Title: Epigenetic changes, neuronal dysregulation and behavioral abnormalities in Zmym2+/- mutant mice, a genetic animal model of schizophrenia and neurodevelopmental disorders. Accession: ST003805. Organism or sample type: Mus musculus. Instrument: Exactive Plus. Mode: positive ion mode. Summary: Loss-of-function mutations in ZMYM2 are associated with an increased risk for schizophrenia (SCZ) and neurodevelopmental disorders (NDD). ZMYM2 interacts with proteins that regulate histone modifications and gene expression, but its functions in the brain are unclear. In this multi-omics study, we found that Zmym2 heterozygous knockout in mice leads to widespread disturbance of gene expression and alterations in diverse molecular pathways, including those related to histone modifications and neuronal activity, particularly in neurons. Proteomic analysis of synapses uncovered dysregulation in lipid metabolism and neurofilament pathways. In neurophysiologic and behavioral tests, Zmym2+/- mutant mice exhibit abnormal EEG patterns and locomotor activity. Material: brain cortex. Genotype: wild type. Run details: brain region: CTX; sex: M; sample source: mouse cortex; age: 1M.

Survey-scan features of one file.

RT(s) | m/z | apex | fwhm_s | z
708 | 996.801 | 1.5e5 | 3 | 1
708 | 591.608 | 1.4e5 | 5 | 1
709 | 608.634 | 3.9e5 | 6 | -
709 | 844.687 | 1.7e5 | 6 | 1
709 | 1001.757 | 7.5e4 | 3 | 1
709 | 661.532 | 9.7e4 | 5 | -
710 | 645.558 | 3.4e5 | 5 | 1
710 | 654.618 | 1.1e5 | 5 | -
710 | 640.603 | 1.5e5 | 5 | 1
710 | 943.715 | 4.3e5 | 4 | 1
710 | 843.683 | 3.1e5 | 6 | -
710 | 893.699 | 1.3e5 | 4 | 1
710 | 635.653 | 7.3e4 | 8 | -
711 | 872.770 | 5.8e5 | 4 | 1
711 | 936.801 | 4.7e5 | 4 | 1
711 | 877.725 | 3.5e5 | 4 | 1
711 | 886.786 | 1.5e5 | 4 | 1
711 | 817.716 | 1.1e5 | 5 | -
711 | 824.765 | 4.7e5 | 6 | -
711 | 815.710 | 7.1e5 | 5 | 1
711 | 634.649 | 1.5e5 | 7 | -
712 | 825.772 | 2.2e5 | 4 | 1
712 | 831.684 | 2.5e5 | 4 | 1
712 | 710.702 | 2.3e5 | 7 | -
712 | 596.634 | 7.5e4 | 6 | -
712 | 855.732 | 1.3e5 | 8 | -
713 | 869.699 | 2.3e5 | 8 | 1
713 | 853.726 | 6.6e5 | 8 | 1
713 | 715.657 | 1.1e5 | 6 | -
714 | 860.770 | 1.2e5 | 9 | 1
714 | 711.705 | 1.2e5 | 6 | -
714 | 972.802 | 5.6e5 | 3 | 1
714 | 977.757 | 3.9e5 | 3 | 1
714 | 993.731 | 1.6e5 | 3 | 1
714 | 986.817 | 1.4e5 | 3 | 1
714 | 865.726 | 7.9e4 | 6 | -
715 | 282.279 | 8.2e4 | 284 | -
715 | 948.802 | 2.1e5 | 6 | 1
715 | 671.574 | 1.9e5 | 4 | -
715 | 633.559 | 1.4e5 | 5 | 1
715 | 953.757 | 1.2e5 | 6 | 1
716 | 903.741 | 3.7e5 | 4 | 1
716 | 680.635 | 9.1e4 | 3 | 1
716 | 666.619 | 1.7e5 | 4 | 1
716 | 672.577 | 1.0e5 | 5 | -
716 | 898.786 | 5.7e5 | 5 | 1
716 | 912.801 | 1.3e5 | 5 | 1
716 | 919.715 | 1.5e5 | 4 | 1
718 | 841.726 | 4.3e5 | 6 | -
718 | 879.741 | 5.8e5 | 4 | 1
718 | 895.715 | 2.3e5 | 4 | 1
718 | 888.802 | 2.4e5 | 4 | 1
718 | 843.733 | 9.2e4 | 6 | -
719 | 837.774 | 4.7e5 | 6 | -
719 | 627.605 | 7.3e4 | 6 | -
719 | 842.729 | 2.7e5 | 6 | -
719 | 857.699 | 1.7e5 | 6 | 1
719 | 622.650 | 1.6e5 | 8 | 1
721 | 845.699 | 7.0e5 | 4 | 1
723 | 724.718 | 1.9e5 | 6 | 1
723 | 914.816 | 1.6e5 | 5 | -
723 | 610.650 | 8.7e4 | 6 | 1
723 | 735.573 | 7.1e4 | 21 | -
723 | 729.672 | 9.0e4 | 5 | -
724 | 906.760 | 2.7e5 | 4 | -
724 | 900.801 | 7.0e5 | 4 | 1
724 | 230.247 | 1.1e5 | 210 | -
724 | 650.717 | 7.1e4 | 9 | -
724 | 945.730 | 4.1e5 | 3 | 1
724 | 421.321 | 1.3e5 | 166 | -
724 | 915.820 | 1.0e5 | 4 | 1
724 | 938.817 | 3.4e5 | 4 | 1
724 | 921.730 | 1.4e5 | 5 | -
724 | 226.180 | 7.8e4 | 232 | -
725 | 862.785 | 3.0e5 | 7 | 1
725 | 867.741 | 1.8e5 | 7 | 1
726 | 853.799 | 1.6e5 | 8 | -
727 | 871.715 | 5.8e5 | 5 | 1
729 | 647.575 | 2.8e5 | 5 | 1
729 | 642.622 | 1.0e5 | 5 | 1
729 | 955.773 | 1.8e5 | 3 | 1
729 | 656.636 | 8.5e4 | 4 | -
730 | 905.757 | 6.3e5 | 3 | 1
730 | 950.817 | 2.7e5 | 4 | 1
730 | 921.730 | 2.3e5 | 4 | 1
730 | 636.665 | 9.7e4 | 9 | 1
730 | 914.817 | 2.3e5 | 4 | 1
731 | 400.341 | 8.9e4 | 245 | -
731 | 843.741 | 3.5e5 | 5 | 1
731 | 838.786 | 7.0e5 | 6 | 1
731 | 859.715 | 1.2e5 | 6 | 1
733 | 738.733 | 1.3e5 | 6 | -
733 | 890.817 | 4.8e5 | 5 | 1
733 | 897.731 | 3.7e5 | 5 | 1
734 | 689.563 | 1.2e5 | 4 | 1
734 | 673.589 | 4.0e5 | 4 | 1
734 | 668.634 | 3.9e5 | 4 | 1
734 | 682.650 | 1.7e5 | 4 | 1
735 | 1054.297 | 5.5e5 | 4 | 1
735 | 287.968 | 1.0e5 | 234 | -
